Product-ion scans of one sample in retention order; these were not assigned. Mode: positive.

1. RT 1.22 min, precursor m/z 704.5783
184.073 100
185.075 18
704.576 22

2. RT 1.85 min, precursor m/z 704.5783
184.072 100
185.076 17
704.575 21

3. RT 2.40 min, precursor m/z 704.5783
184.073 100
185.076 20
704.575 24

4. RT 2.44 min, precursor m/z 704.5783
184.073 100
185.075 17
704.576 19

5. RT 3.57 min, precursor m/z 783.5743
184.073 100
185.075 11
783.573 80

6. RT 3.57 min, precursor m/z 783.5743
184.073 100
185.076 12
783.573 91

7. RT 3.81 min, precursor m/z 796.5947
184.073 100
796.592 74

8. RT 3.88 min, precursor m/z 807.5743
184.073 100
185.075 7
807.572 72

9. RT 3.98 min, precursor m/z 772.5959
184.073 100
772.586 71

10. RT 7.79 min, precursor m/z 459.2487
45.046 100
59.062 13
119.084 19
120.089 6
136.092 5
145.104 8
165.166 7
382.268 6

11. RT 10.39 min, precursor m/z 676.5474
184.073 100
185.075 16
676.545 18

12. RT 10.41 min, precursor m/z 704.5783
184.073 100
185.076 14
704.577 22

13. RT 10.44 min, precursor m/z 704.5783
184.073 100
185.075 15
704.576 21

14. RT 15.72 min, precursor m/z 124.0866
42.034 100
43.029 8
44.022 7
53.040 8
83.061 59
106.063 7
107.059 18
124.085 100

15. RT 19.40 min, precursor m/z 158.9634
90.978 100
91.357 8
100.073 18

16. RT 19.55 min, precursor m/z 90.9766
46.987 22
55.715 11
65.039 100

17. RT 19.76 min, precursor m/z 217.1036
80.947 65
157.099 22
199.112 28
217.105 100

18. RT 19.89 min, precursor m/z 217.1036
80.948 21
121.007 100
137.105 14

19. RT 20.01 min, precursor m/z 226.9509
80.047 6
90.976 100
98.094 12
106.067 7
139.070 7

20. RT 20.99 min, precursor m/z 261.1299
84.081 35
132.043 9
138.100 4
218.162 9
261.132 100

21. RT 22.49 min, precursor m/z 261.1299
59.048 16
220.236 2
244.110 9
261.126 100

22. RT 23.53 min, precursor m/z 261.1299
43.018 10
83.082 21
261.128 100

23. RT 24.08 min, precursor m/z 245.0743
86.096 55
143.031 44
245.071 100

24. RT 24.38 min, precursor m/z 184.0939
125.019 28
184.091 100

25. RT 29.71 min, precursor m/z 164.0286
43.030 15
62.982 100
63.058 4
102.087 16

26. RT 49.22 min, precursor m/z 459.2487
45.045 100
57.071 6
83.084 4
119.086 31
121.048 9
123.046 5
185.151 5
213.105 17
219.172 10

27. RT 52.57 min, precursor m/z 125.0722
42.034 56
81.060 13
84.045 100
110.083 12
125.070 29

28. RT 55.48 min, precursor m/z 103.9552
58.064 50
60.081 100
72.079 20
77.013 61

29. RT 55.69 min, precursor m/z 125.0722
42.034 96
43.038 7
44.014 18
69.069 7
82.053 25
83.049 15
84.045 100
91.053 12
95.031 8
125.072 14

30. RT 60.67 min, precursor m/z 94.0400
40.018 56
52.018 9
67.030 100
77.013 11
77.037 14
78.040 5
94.038 92

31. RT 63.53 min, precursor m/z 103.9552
45.033 39
60.082 100
77.036 19

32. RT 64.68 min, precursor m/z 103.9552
44.050 35
45.034 80
58.066 50
72.081 100

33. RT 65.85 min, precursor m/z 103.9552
46.036 26
46.046 4
60.079 100
72.082 82

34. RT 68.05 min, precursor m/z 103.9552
45.058 89
60.080 74
72.081 60
77.038 100

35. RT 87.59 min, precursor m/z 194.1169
58.065 20
135.043 100
194.119 56

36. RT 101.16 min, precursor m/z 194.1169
58.066 19
107.047 17
135.043 100
194.119 57

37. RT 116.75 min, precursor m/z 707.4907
45.045 100
45.071 6
109.098 10
121.100 15
607.377 6
663.629 5
664.593 4
707.489 13

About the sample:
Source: Homo sapiens
Mass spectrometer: 6545 Q-TOF LC/MS
Data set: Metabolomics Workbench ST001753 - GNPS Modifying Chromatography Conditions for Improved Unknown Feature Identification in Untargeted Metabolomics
